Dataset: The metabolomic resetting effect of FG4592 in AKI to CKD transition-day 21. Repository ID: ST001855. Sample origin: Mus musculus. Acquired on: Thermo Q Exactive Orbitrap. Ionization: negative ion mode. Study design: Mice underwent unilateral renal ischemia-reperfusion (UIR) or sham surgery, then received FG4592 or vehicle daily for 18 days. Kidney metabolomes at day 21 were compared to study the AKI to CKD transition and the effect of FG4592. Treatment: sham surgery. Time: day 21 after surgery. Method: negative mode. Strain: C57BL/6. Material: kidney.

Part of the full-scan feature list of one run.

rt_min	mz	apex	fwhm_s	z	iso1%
5.81	540.177	2.3e5	5	-	-
5.81	393.003	2.1e5	7	1	23
5.81	180.033	7.5e4	7	-	-
5.81	232.028	5.5e4	5	-	-
5.81	226.966	3.5e4	23	-	-
5.81	380.070	3.3e4	5	-	-
5.81	277.120	3.2e4	13	-	-
5.81	307.140	3.1e4	8	-	-
5.83	134.893	5.7e5	32	-	-
5.83	396.127	5.4e5	5	1	13
5.83	279.996	2.8e5	7	-	-
5.83	430.156	1.9e5	8	-	-
5.83	352.048	1.4e5	7	-	-
5.83	84.950	8.3e4	31	-	-
5.83	218.996	6.1e4	5	-	-
5.83	308.078	4.1e4	5	-	-
5.83	166.043	3.5e4	7	-	-
5.85	296.114	6.0e5	6	1	19
5.85	138.055	2.4e5	6	-	-
5.85	592.045	7.7e4	4	-	-
5.85	236.093	7.0e4	6	-	-
5.85	590.048	6.3e4	5	-	-
5.85	118.925	3.3e4	12	-	-
5.88	117.018	2.7e5	42	-	-
5.88	116.034	2.3e5	35	-	-
5.88	233.012	1.9e5	6	-	-
5.88	307.124	5.9e4	7	-	-
5.88	188.092	3.2e4	14	-	-
5.90	137.023	3.0e5	11	-	-
5.90	186.113	2.1e5	7	1	10
5.90	260.151	2.0e5	5	-	-
5.90	421.183	8.0e4	7	-	-
5.92	249.063	2.2e5	5	-	-
5.92	249.007	6.5e4	5	-	-
5.92	409.867	5.1e4	6	-	-
5.92	392.935	3.9e4	5	-	-
5.92	451.860	3.8e4	6	-	-
5.92	221.093	3.6e4	5	-	-
5.92	498.913	3.5e4	6	-	-
5.94	646.908	5.5e5	4	1	16
5.94	286.974	5.5e5	5	1	9
5.94	408.909	3.8e5	6	1	11
5.94	652.899	3.4e5	4	1	18
5.94	385.946	3.4e5	6	1	8
5.94	406.912	2.9e5	6	1	12
5.94	405.873	2.1e5	6	1	20
5.94	422.876	1.8e5	6	1	21
5.94	220.061	1.5e5	5	-	-
5.94	360.924	1.5e5	6	-	-
5.94	358.927	1.3e5	6	-	-
5.94	389.940	1.0e5	6	-	-
5.94	362.921	7.0e4	6	-	-
5.94	426.870	6.2e4	6	-	-
5.94	290.968	5.6e4	5	-	-
5.94	324.927	5.2e4	6	-	-
5.94	239.997	4.4e4	3	-	-
5.94	449.863	4.2e4	6	-	-
5.94	412.903	3.9e4	6	-	-
5.94	586.267	3.8e4	4	-	-
5.94	656.892	3.3e4	3	-	-
5.94	195.040	3.1e4	5	-	-
5.94	438.928	3.1e4	5	-	-
5.95	390.938	4.3e4	6	-	-
5.96	202.017	2.3e5	4	-	-
5.96	146.922	1.1e5	142	-	-
5.96	241.119	6.9e4	6	-	-
5.96	496.916	5.1e4	6	-	-
5.97	172.097	4.2e5	6	1	7
5.97	336.073	4.3e4	3	-	-
5.97	296.100	4.3e4	3	-	-
5.97	495.120	3.4e4	5	-	-
5.97	554.141	3.3e4	3	-	-
5.97	194.909	3.1e4	8	-	-
5.98	822.905	7.6e4	3	2	70
5.98	545.130	5.3e4	4	-	-
5.98	156.936	3.7e4	3	-	-
5.99	194.923	3.7e4	19	-	-
5.99	130.982	2.5e5	89	-	-
6.00	112.984	4.7e5	4	1	4
6.00	240.033	8.8e4	4	-	-
6.00	610.609	7.9e5	4	2	45
6.00	134.046	5.1e5	8	-	-
6.00	188.035	4.1e5	4	1	9
6.00	117.018	2.9e5	10	-	-
6.00	233.012	2.4e5	4	1	11
6.00	164.034	1.4e5	9	-	-
6.02	149.993	3.7e5	23	-	-
6.02	132.867	1.3e5	8	-	-
6.02	916.404	4.9e4	4	1	45
6.02	324.073	3.9e4	3	-	-
6.03	134.864	7.5e4	7	-	-
6.03	782.136	7.2e4	4	1	32
6.03	252.088	4.6e4	4	-	-
6.03	136.862	3.6e4	9	-	-
6.03	436.122	3.5e4	2	-	-
6.06	170.832	4.8e4	19	-	-
6.06	271.076	8.3e4	4	-	-
6.06	222.077	4.0e4	5	-	-
6.08	426.200	4.0e4	3	-	-
6.08	149.993	3.9e5	2	-	-
6.08	243.124	3.1e4	27	-	-
6.09	261.008	6.0e4	5	-	-
6.09	263.068	3.1e4	4	-	-
6.10	174.955	8.2e5	125	-	-
6.10	112.984	4.6e5	7	1	3
6.10	143.914	4.1e5	7	-	-
6.10	201.113	3.9e5	16	1	11
6.10	153.022	1.3e5	4	1	13
6.10	87.130	6.8e4	3	-	-
6.10	806.134	5.9e4	3	1	34
6.10	261.088	3.4e4	17	-	-
6.10	87.128	3.1e4	3	-	-
6.11	217.017	2.2e5	4	1	9
6.11	421.183	4.0e4	4	-	-
6.11	464.189	3.8e4	4	-	-
6.11	240.871	3.8e4	17	-	-
6.12	181.071	5.6e5	8	-	-
6.12	124.039	3.2e5	57	-	-
6.12	310.116	1.1e5	4	1	16
6.13	424.123	2.8e5	4	1	21
6.13	208.061	1.9e5	5	-	-
6.13	229.155	4.3e4	6	-	-
6.16	266.079	6.3e4	4	-	-
6.17	168.835	3.2e4	19	-	-
6.17	116.070	5.0e5	20	-	-
6.17	192.928	9.0e4	133	-	-
6.17	184.097	5.0e4	5	-	-
6.17	293.151	3.6e4	3	-	-
6.18	149.993	4.2e5	3	-	-
6.19	227.103	4.8e4	5	-	-
6.20	253.119	1.5e5	4	1	13
6.20	359.125	6.0e4	6	-	-
6.21	170.081	3.6e5	4	1	13
6.21	227.140	9.1e4	20	-	-
6.22	292.123	6.2e4	5	-	-
6.23	319.140	1.9e5	4	1	16
6.23	90.932	4.4e4	102	-	-
6.24	190.928	5.0e4	180	-	-
6.24	150.997	3.3e4	35	-	-
6.25	421.184	1.3e5	3	1	20
6.25	886.952	3.6e4	3	2	102
6.26	134.046	5.1e5	15	-	-
6.26	137.023	3.1e5	22	-	-
6.26	82.953	1.1e5	74	-	-
6.27	252.037	4.1e4	3	-	-
6.27	358.199	3.4e4	4	-	-
6.28	247.028	8.9e4	4	-	-
6.28	217.065	4.6e4	3	-	-
6.28	335.137	3.5e4	3	-	-
6.29	116.927	5.2e5	22	-	-
6.29	117.018	2.7e5	15	-	-
6.29	144.065	2.1e5	79	-	-
6.29	195.050	1.9e5	5	-	-
6.29	147.029	1.6e5	114	-	-
6.29	254.103	8.1e4	4	-	-
6.29	175.024	6.9e4	7	-	-
6.29	516.268	4.3e4	3	-	-
6.29	152.001	3.8e4	7	-	-
6.29	243.135	3.3e4	8	-	-
6.29	269.015	3.3e4	6	-	-
6.29	270.135	3.2e4	5	-	-
6.30	165.039	7.0e5	6	1	7
6.30	87.007	4.6e5	42	1	6
6.30	271.070	1.8e5	4	1	13
6.30	317.063	1.5e5	5	1	19
6.30	407.173	1.4e5	3	1	23
6.30	116.049	1.4e5	4	-	-
6.30	429.155	1.2e5	3	1	27
6.30	259.018	9.4e4	3	-	-
6.30	303.008	8.6e4	3	-	-
6.30	249.088	8.4e4	4	-	-
6.30	204.079	6.6e4	3	-	-
6.30	633.233	6.0e4	2	-	-
6.30	284.162	5.8e4	7	-	-
6.30	443.168	5.7e4	3	-	-
6.30	274.040	5.2e4	3	-	-
6.30	261.041	4.8e4	3	-	-
6.30	377.086	4.5e4	4	-	-
6.30	351.014	4.2e4	4	-	-
6.30	231.931	4.1e4	7	-	-
6.30	287.044	3.6e4	5	-	-
6.30	166.017	3.3e4	11	-	-
6.31	250.072	9.6e4	3	-	-
6.31	133.013	7.5e4	18	-	-
6.31	333.041	6.8e4	4	-	-
6.31	142.065	6.5e4	3	-	-
6.31	475.148	6.1e4	4	1	38
6.31	238.085	5.3e4	3	-	-
6.31	343.996	4.0e4	4	-	-
6.31	212.092	3.9e4	4	-	-
6.31	405.225	3.7e4	3	-	-
6.31	158.118	3.1e4	3	-	-
6.32	149.993	4.3e5	9	-	-
6.32	302.034	7.2e4	2	-	-
6.32	265.104	6.1e4	4	-	-
6.33	101.023	9.1e5	8	-	-
6.33	179.045	4.9e4	4	-	-
6.34	184.097	1.7e5	4	1	12
6.34	112.984	5.2e5	2	-	-
6.34	323.089	8.2e4	3	-	-
